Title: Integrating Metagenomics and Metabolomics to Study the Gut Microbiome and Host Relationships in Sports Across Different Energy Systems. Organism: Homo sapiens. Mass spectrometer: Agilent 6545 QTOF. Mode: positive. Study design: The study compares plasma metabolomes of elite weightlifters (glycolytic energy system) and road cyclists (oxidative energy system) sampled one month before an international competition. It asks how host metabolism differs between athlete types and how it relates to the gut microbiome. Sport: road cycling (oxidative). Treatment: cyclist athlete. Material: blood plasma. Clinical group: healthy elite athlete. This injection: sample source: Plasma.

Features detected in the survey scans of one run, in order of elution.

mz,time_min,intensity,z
982.167,8.68,1.4e3,-
1083.679,8.68,1.3e3,-
968.388,8.68,1.2e3,-
954.717,8.68,1.2e3,-
1050.038,8.68,1.1e3,2
1073.549,8.69,4.7e3,-
1073.424,8.69,4.5e3,2
965.162,8.69,3.0e3,2
868.945,8.69,2.4e3,2
954.377,8.69,1.7e3,-
1074.050,8.69,1.6e3,-
965.048,8.69,1.5e3,2
971.491,8.69,1.5e3,2
1014.273,8.69,1.3e3,2
882.456,8.69,1.2e3,-
984.170,8.69,1.1e3,3
1086.231,8.71,6.4e3,-
106.086,8.71,3.3e3,-
1073.938,8.71,1.9e3,-
986.400,8.71,1.9e3,-
1092.417,8.71,1.3e3,-
1074.172,8.71,1.3e3,-
1073.483,8.71,1.3e3,-
538.351,8.71,1.2e3,-
75.974,8.71,1.2e3,-
67.998,8.71,1.2e3,-
965.322,8.71,1.1e3,3
1073.674,8.73,5.2e3,-
954.489,8.73,2.1e3,-
1086.982,8.73,1.7e3,-
979.279,8.73,1.5e3,-
1089.561,8.73,1.4e3,-
1089.685,8.73,1.3e3,-
342.264,8.74,7.6e3,-
244.263,8.74,1.6e3,-
954.267,8.74,1.6e3,-
1073.300,8.76,2.9e3,2
236.238,8.76,2.8e3,-
1073.173,8.76,2.1e3,-
1088.307,8.76,1.4e3,2
386.290,8.78,2.0e3,-
784.581,8.78,1.2e3,-
1089.934,8.79,1.8e3,2
1094.048,8.79,1.6e3,-
966.500,8.81,5.2e3,-
966.391,8.81,3.9e3,3
1087.488,8.81,3.8e3,3
93.034,8.81,3.5e3,-
121.040,8.81,2.8e3,-
1094.180,8.81,1.9e3,-
952.715,8.81,1.9e3,-
1090.059,8.81,1.5e3,-
1090.186,8.81,1.4e3,-
1089.813,8.81,1.3e3,2
967.169,8.81,1.1e3,-
1087.367,8.83,4.1e3,-
1087.240,8.83,3.5e3,2
966.280,8.83,3.2e3,3
966.836,8.83,2.9e3,-
1093.439,8.83,1.9e3,-
1094.168,8.83,1.9e3,-
1094.302,8.83,1.5e3,-
986.175,8.83,1.2e3,-
1091.806,8.83,1.1e3,-
1074.302,8.83,1.0e3,-
1070.929,8.84,6.4e3,2
1071.805,8.84,4.5e3,-
1070.805,8.84,2.4e3,-
1071.235,8.84,1.9e3,-
952.164,8.84,1.7e3,3
1070.676,8.84,1.3e3,-
165.054,8.84,1.2e3,-
440.278,8.86,4.7e3,-
456.332,8.86,2.8e3,-
1071.362,8.86,2.0e3,-
200.237,8.86,1.7e3,-
432.312,8.88,3.4e3,1
1058.799,8.88,2.0e3,-
952.272,8.88,1.9e3,3
207.174,8.88,1.5e3,-
302.216,8.88,1.3e3,-
1059.170,8.88,1.2e3,-
342.265,8.89,7.5e3,-
472.305,8.89,2.4e3,-
1058.923,8.89,1.5e3,-
118.096,8.89,1.2e3,-
1077.793,8.89,1.1e3,2
952.382,8.91,2.1e3,-
1077.917,8.91,1.2e3,-
235.005,8.92,3.8e3,-
135.080,8.92,2.0e3,-
223.006,8.92,1.6e3,-
112.100,8.92,1.2e3,-
1094.053,8.92,1.1e3,-
250.028,8.92,1.0e3,-
270.280,8.94,3.5e3,-
1082.936,8.94,2.6e3,-
209.154,8.94,2.5e3,-
1082.687,8.94,1.8e3,2
332.297,8.94,1.7e3,-
1058.552,8.94,1.2e3,-
102.013,8.94,1.2e3,-
107.086,8.94,1.1e3,-
88.952,8.94,1.0e3,-
332.317,8.96,5.0e3,-
1083.062,8.96,1.9e3,-
1085.692,8.96,1.1e3,-
118.099,8.96,1.1e3,-
288.254,8.97,3.1e3,-
55.935,8.97,2.6e3,-
263.082,8.97,2.5e3,-
1083.439,8.97,1.2e3,-
1066.928,8.99,2.3e3,-
1067.055,8.99,1.9e3,-
1066.808,8.99,1.8e3,2
1058.672,8.99,1.4e3,-
195.121,8.99,1.3e3,-
966.382,8.99,1.2e3,-
1067.179,9.01,1.8e3,-
1082.809,9.01,1.4e3,2
109.101,9.02,1.6e3,-
242.285,9.04,1.5e3,-
96.938,9.04,1.1e3,-
214.254,9.06,4.0e3,1
412.306,9.06,2.5e3,-
152.063,9.07,1.3e3,-
118.943,9.07,1.3e3,-
93.984,9.09,1.3e3,-
180.101,9.11,1.0e3,-
414.301,9.12,1.2e3,-
288.160,9.14,3.2e3,-
616.176,9.16,1.7e3,-
356.280,9.17,5.2e3,1
106.086,9.17,4.9e3,-
286.274,9.17,2.8e3,-
268.264,9.17,1.9e3,-
392.280,9.17,1.8e3,-
206.916,9.17,1.3e3,-
76.944,9.17,1.1e3,-
212.201,9.19,4.9e3,-
332.297,9.19,3.5e3,-
212.237,9.19,2.1e3,-
121.039,9.19,1.1e3,-
165.055,9.21,1.5e3,-
222.113,9.21,1.4e3,-
153.055,9.22,7.2e3,-
251.128,9.22,6.2e3,-
135.044,9.22,5.5e3,1
388.308,9.22,2.8e3,-
139.039,9.22,2.7e3,-
262.254,9.24,7.1e3,1
378.240,9.24,2.8e3,-
133.086,9.24,1.1e3,-
237.112,9.25,4.7e3,-
201.055,9.25,2.2e3,-
333.167,9.25,2.0e3,-
311.185,9.27,3.7e3,-
255.123,9.27,3.5e3,-
93.956,9.27,1.0e3,-
350.987,9.29,1.4e3,-
304.285,9.30,6.1e3,-
366.265,9.30,1.5e3,-
348.991,9.30,1.4e3,-
252.997,9.30,1.0e3,-
540.367,9.34,2.2e3,-
231.139,9.34,1.5e3,-
229.123,9.34,1.4e3,-
316.249,9.35,6.1e3,-
116.971,9.35,1.6e3,-
108.913,9.35,1.3e3,-
458.348,9.37,3.4e3,-
121.072,9.37,1.3e3,-
272.258,9.37,1.2e3,-
368.280,9.39,5.2e3,-
461.290,9.39,1.8e3,-
194.118,9.40,4.7e3,-
415.212,9.42,3.1e3,-
119.086,9.42,2.1e3,-
437.193,9.42,1.2e3,-
1087.688,9.44,2.1e3,-
140.068,9.44,1.2e3,-
1087.314,9.45,6.2e3,-
1087.254,9.45,6.0e3,1
1023.477,9.45,4.2e3,-
1023.533,9.45,4.0e3,-
1023.418,9.45,3.6e3,1
1023.304,9.45,3.2e3,-
1086.943,9.45,3.2e3,2
1023.181,9.45,3.0e3,-
1079.556,9.45,2.9e3,1
1023.591,9.45,2.9e3,-
1016.071,9.45,2.0e3,-
966.566,9.45,1.7e3,-
966.502,9.45,1.7e3,-
416.215,9.45,1.6e3,-
966.448,9.45,1.5e3,-
959.551,9.45,1.4e3,-
966.777,9.45,1.3e3,-
1082.559,9.45,1.2e3,-
1087.192,9.47,6.9e3,-
1079.126,9.47,6.4e3,-
1087.376,9.47,6.1e3,1
1079.313,9.47,5.4e3,-
1087.066,9.47,4.2e3,2
1087.003,9.47,4.0e3,2
1015.824,9.47,3.9e3,-
1023.291,9.47,3.6e3,-
1023.356,9.47,3.6e3,-
1015.706,9.47,2.8e3,-
1023.122,9.47,2.8e3,-
1087.624,9.47,2.2e3,1
87.924,9.47,2.0e3,-
1071.185,9.47,1.8e3,-
959.330,9.47,1.8e3,-
959.613,9.47,1.5e3,-
1086.813,9.47,1.5e3,1
1086.869,9.47,1.5e3,-
966.337,9.47,1.4e3,-
1082.672,9.47,1.4e3,-
702.344,9.47,1.3e3,-
966.395,9.47,1.2e3,-
1079.250,9.49,6.8e3,-
1087.131,9.49,5.2e3,-
1079.186,9.49,4.9e3,-
1079.064,9.49,4.8e3,-
1078.999,9.49,4.6e3,2
1087.383,9.49,4.3e3,1
1015.939,9.49,2.8e3,-
1079.625,9.49,2.5e3,1
959.221,9.49,2.2e3,-
1022.999,9.49,2.1e3,-
1016.055,9.49,2.1e3,1
1023.653,9.49,1.7e3,1
1080.496,9.49,1.5e3,-
1023.062,9.49,1.4e3,-
1088.685,9.49,1.4e3,-
959.461,9.49,1.2e3,-
1016.116,9.49,1.1e3,-
433.332,9.49,1.1e3,-
1079.375,9.50,5.7e3,-
1015.769,9.50,3.9e3,-
1015.645,9.50,2.8e3,-
1071.301,9.50,2.2e3,-
1071.251,9.50,1.9e3,-
1088.505,9.50,1.3e3,-
1016.139,9.50,1.3e3,-
1015.469,9.50,1.3e3,-
1090.561,9.50,1.2e3,-
359.182,9.50,1.1e3,-
1016.176,9.50,1.1e3,-
1015.998,9.52,2.5e3,-
1079.688,9.52,2.3e3,1
1015.588,9.52,2.2e3,-
1071.123,9.52,2.0e3,-
1015.532,9.52,1.9e3,-
1071.061,9.52,1.7e3,-
1071.543,9.52,1.6e3,-
277.253,9.52,1.4e3,-
1087.759,9.52,1.2e3,1
102.947,9.52,1.1e3,-
1078.936,9.54,3.7e3,2
235.133,9.54,2.0e3,-
1078.812,9.54,1.5e3,-
1072.742,9.54,1.4e3,-
959.445,9.54,1.2e3,-
1072.872,9.54,1.2e3,-
1072.618,9.54,1.2e3,-
1008.176,9.54,1.1e3,-
1008.475,9.54,1.1e3,-
1015.886,9.55,3.0e3,-
959.392,9.55,2.1e3,-
214.253,9.55,2.0e3,-
1072.816,9.55,1.3e3,-
1082.622,9.55,1.1e3,-
1070.933,9.55,1.1e3,2
1071.611,9.55,1.0e3,-
415.322,9.57,1.9e3,-
1071.371,9.57,1.5e3,-
316.285,9.58,3.3e3,-
1079.578,9.58,2.0e3,-
99.958,9.58,1.1e3,-
75.974,9.60,1.3e3,-
1071.568,9.60,1.2e3,-
520.340,9.60,1.2e3,-
89.940,9.62,2.1e3,-
105.033,9.63,4.8e3,-
77.039,9.63,2.7e3,-
272.259,9.63,2.3e3,-
1071.044,9.63,1.3e3,-
1086.184,9.63,1.0e3,-
358.296,9.65,6.4e3,1
1023.540,9.65,1.4e3,-
660.375,9.67,4.2e3,-
270.281,9.67,1.8e3,-
165.055,9.67,1.4e3,-
150.027,9.67,1.1e3,-
583.254,9.68,4.2e3,1
582.248,9.68,3.6e3,-
368.280,9.68,2.9e3,-
1071.119,9.68,1.2e3,-
370.296,9.70,4.1e3,-
209.154,9.72,1.1e3,-
1015.938,9.73,1.2e3,-
299.306,9.75,1.5e3,-
414.322,9.75,1.4e3,-
1086.934,9.75,1.1e3,-
228.269,9.77,3.0e3,-
447.312,9.78,1.6e3,-
394.296,9.80,4.8e3,-
449.253,9.80,2.0e3,-
645.323,9.80,1.5e3,-
55.935,9.82,2.3e3,-
198.186,9.83,1.1e3,-
235.132,9.85,2.2e3,-
257.115,9.85,1.3e3,-
1023.359,9.85,1.0e3,-
1015.778,9.87,1.1e3,-
318.329,9.87,1.1e3,-
329.317,9.88,2.8e3,-
158.154,9.88,1.3e3,-
492.308,9.91,1.8e3,-
394.296,9.93,2.1e3,-
269.267,9.93,2.1e3,-
277.253,9.93,1.4e3,-
184.073,9.95,6.6e3,-
268.264,9.95,6.5e3,-
147.065,9.95,6.4e3,-
129.055,9.95,6.3e3,-
105.070,9.95,5.6e3,-
133.065,9.95,4.9e3,-
91.054,9.95,3.6e3,-
263.129,9.95,2.8e3,-
117.070,9.95,2.8e3,-
111.044,9.95,2.6e3,-
460.269,9.95,2.6e3,-
69.033,9.95,1.7e3,-
120.102,9.95,1.7e3,-
129.069,9.95,1.2e3,-
846.443,9.96,6.4e3,-
103.054,9.96,4.7e3,-
77.039,9.96,4.6e3,-
104.062,9.96,4.6e3,-
295.118,9.96,3.6e3,-
446.254,9.96,3.0e3,-
99.044,9.96,1.7e3,-
207.139,9.96,1.5e3,-
115.054,9.96,1.4e3,-
84.937,9.98,1.2e3,-
136.047,9.98,1.1e3,-
149.060,10.00,5.8e3,1
273.110,10.00,3.3e3,-
195.065,10.00,1.9e3,-
121.101,10.00,1.5e3,-
1079.127,10.00,1.4e3,-
1087.194,10.00,1.2e3,-
520.338,10.03,1.2e3,-
97.953,10.03,1.1e3,-
71.950,10.03,1.1e3,-
167.070,10.05,6.9e3,-
121.028,10.05,5.7e3,-
95.049,10.05,2.8e3,-
243.138,10.05,2.5e3,-
201.128,10.05,1.4e3,-
106.086,10.06,7.0e3,-
310.236,10.06,4.1e3,-
227.202,10.06,1.5e3,-
1087.259,10.06,1.4e3,-
1079.440,10.06,1.3e3,-
362.247,10.10,2.7e3,1
344.280,10.11,5.2e3,1
70.942,10.11,1.6e3,-
106.992,10.11,1.6e3,-
117.935,10.15,1.7e3,-
158.190,10.15,1.4e3,-
492.309,10.15,1.2e3,-
1087.310,10.15,1.1e3,-
370.296,10.16,4.5e3,1
518.324,10.18,5.5e3,1
102.092,10.18,1.4e3,-
584.263,10.20,4.7e3,-
396.312,10.20,3.0e3,-
585.375,10.20,1.2e3,-
583.253,10.20,1.1e3,-
469.352,10.21,6.4e3,-
415.212,10.21,6.1e3,1
119.086,10.21,5.6e3,-
510.278,10.21,4.7e3,-
606.259,10.21,4.2e3,-
437.194,10.21,3.4e3,1
557.197,10.21,3.2e3,-
506.264,10.21,3.0e3,-
450.299,10.21,2.9e3,-
101.060,10.21,2.6e3,-
85.945,10.21,2.2e3,-
568.233,10.21,2.1e3,-
635.213,10.21,2.0e3,-
395.363,10.21,2.0e3,-
111.044,10.21,1.6e3,-
285.243,10.21,1.3e3,-
625.185,10.23,1.7e3,-
